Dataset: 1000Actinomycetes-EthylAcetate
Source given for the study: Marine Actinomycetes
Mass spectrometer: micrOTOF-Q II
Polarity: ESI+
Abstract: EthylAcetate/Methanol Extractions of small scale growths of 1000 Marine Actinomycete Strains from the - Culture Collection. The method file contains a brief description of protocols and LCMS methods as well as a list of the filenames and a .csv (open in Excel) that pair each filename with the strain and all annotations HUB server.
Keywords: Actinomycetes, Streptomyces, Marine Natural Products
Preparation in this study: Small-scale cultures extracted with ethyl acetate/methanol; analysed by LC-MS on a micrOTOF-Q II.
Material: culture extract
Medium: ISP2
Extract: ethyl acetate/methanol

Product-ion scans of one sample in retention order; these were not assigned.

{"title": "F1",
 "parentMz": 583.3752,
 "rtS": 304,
 "mass_to_charge": [401.198,402.202,403.200,415.179,515.346,537.310,538.307,581.348,581.477],
 "h": [1000,144,67,22,36,86,32,29,28]}

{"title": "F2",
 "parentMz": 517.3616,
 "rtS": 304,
 "mass_to_charge": [481.288,514.351,515.338],
 "h": [63,42,1000]}

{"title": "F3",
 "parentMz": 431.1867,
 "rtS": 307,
 "mass_to_charge": [375.113,399.123,401.134,402.139,415.149,416.155,417.156,429.317],
 "h": [27,42,112,35,1000,514,128,27]}

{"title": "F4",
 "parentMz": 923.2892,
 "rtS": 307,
 "mass_to_charge": [415.150,431.177,445.332,446.338,511.111,512.113,513.109,514.113,521.102,522.110,523.102,529.123,531.125,565.967,585.377,677.989,789.992],
 "h": [90,96,108,62,1000,373,414,152,160,48,71,132,60,44,77,96,79]}

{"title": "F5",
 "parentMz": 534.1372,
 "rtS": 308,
 "mass_to_charge": [415.151,416.152,417.150,511.113,512.113,513.112,514.114,521.107,522.107,523.106,529.126,531.124,531.358,532.361],
 "h": [492,192,52,1000,418,652,106,107,54,67,114,90,57,102]}

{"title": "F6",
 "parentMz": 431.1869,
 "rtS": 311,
 "mass_to_charge": [415.152,416.154,429.322],
 "h": [652,1000,658]}

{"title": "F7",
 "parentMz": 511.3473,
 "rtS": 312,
 "mass_to_charge": [445.332,509.319],
 "h": [13,1000]}

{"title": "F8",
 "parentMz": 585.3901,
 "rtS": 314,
 "mass_to_charge": [401.197,583.367],
 "h": [174,1000]}

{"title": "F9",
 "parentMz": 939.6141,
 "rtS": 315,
 "mass_to_charge": [661.409,936.556,937.582],
 "h": [122,68,1000]}

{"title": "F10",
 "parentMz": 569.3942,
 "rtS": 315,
 "mass_to_charge": [226.950,277.177,279.194,327.164,525.312,539.374,566.352,567.373],
 "h": [1000,706,439,570,533,458,435,827]}

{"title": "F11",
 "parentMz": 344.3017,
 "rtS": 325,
 "mass_to_charge": [245.176,314.250,328.267,329.273,330.281],
 "h": [118,201,1000,763,123]}

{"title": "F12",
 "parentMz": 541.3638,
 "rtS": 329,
 "mass_to_charge": [497.279,498.279,539.361],
 "h": [1000,259,363]}

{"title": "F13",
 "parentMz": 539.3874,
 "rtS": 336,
 "mass_to_charge": [249.185,263.197,298.161,299.167,300.171,301.165,313.183,314.183,315.183],
 "h": [32,66,23,914,140,44,1000,149,64]}

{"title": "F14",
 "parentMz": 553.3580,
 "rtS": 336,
 "mass_to_charge": [311.169,312.173,313.186,314.176,385.188,441.219,442.216,497.282,498.284,499.280,550.385,550.631,551.372],
 "h": [95,24,100,26,24,124,33,1000,237,58,20,38,86]}

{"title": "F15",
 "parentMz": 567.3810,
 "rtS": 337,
 "mass_to_charge": [226.953,329.178,565.358],
 "h": [1000,561,373]}

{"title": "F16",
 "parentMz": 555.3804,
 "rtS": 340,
 "mass_to_charge": [401.197,441.220,497.281,498.279,553.435],
 "h": [162,142,1000,276,213]}

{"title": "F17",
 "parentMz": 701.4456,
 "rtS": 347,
 "mass_to_charge": [226.952,362.924,430.910,645.366,699.423],
 "h": [1000,185,153,189,146]}

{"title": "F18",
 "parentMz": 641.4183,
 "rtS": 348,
 "mass_to_charge": [401.198,473.217],
 "h": [829,1000]}

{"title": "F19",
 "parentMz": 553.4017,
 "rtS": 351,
 "mass_to_charge": [263.199,312.176,313.184,314.186,315.181],
 "h": [46,11,1000,133,40]}

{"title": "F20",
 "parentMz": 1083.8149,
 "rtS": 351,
 "mass_to_charge": [263.199,313.185,314.186,315.181,553.385,554.397,555.393,556.393],
 "h": [39,940,103,31,1000,579,200,35]}

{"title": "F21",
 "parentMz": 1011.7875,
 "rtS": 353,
 "mass_to_charge": [263.194,313.183,314.188,315.180,481.369,482.364,553.390,554.395,555.391],
 "h": [43,330,41,35,89,39,1000,353,83]}

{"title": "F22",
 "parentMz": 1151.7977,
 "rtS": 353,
 "mass_to_charge": [263.202,313.183,314.185,553.390,554.392,555.391,556.397,621.399],
 "h": [16,205,28,1000,274,83,15,12]}

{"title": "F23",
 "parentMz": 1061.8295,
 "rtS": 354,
 "mass_to_charge": [273.190,274.194,291.201,292.203,313.186,345.211,346.213,347.210,363.223,513.409,531.408,532.412,533.408,534.403,553.390],
 "h": [117,25,117,18,12,278,51,23,13,12,1000,286,103,17,13]}

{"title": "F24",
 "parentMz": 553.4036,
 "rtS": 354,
 "mass_to_charge": [263.200,312.173,313.184,314.185,315.181],
 "h": [48,14,1000,148,40]}

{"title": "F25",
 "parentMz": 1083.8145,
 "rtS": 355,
 "mass_to_charge": [263.199,313.184,314.185,315.181,553.394,554.396,555.394,556.393],
 "h": [20,471,61,19,1000,400,100,19]}

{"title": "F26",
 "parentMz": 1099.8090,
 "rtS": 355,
 "mass_to_charge": [263.200,313.184,314.186,315.181,553.393,554.396,555.393,556.394,569.381,570.385],
 "h": [17,406,51,13,1000,338,88,16,58,17]}

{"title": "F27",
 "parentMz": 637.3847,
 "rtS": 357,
 "mass_to_charge": [226.950,569.384,570.387,571.388,572.386],
 "h": [18,1000,431,106,17]}

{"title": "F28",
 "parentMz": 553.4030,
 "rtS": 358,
 "mass_to_charge": [263.200,312.177,313.184,314.186,315.182],
 "h": [51,13,1000,163,42]}

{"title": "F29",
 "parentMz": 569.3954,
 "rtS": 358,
 "mass_to_charge": [401.199,567.387,569.387],
 "h": [19,5,1000]}

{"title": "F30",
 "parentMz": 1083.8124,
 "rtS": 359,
 "mass_to_charge": [263.200,313.185,314.185,315.183,553.394,554.395,555.393,556.396],
 "h": [17,346,47,13,1000,320,81,13]}
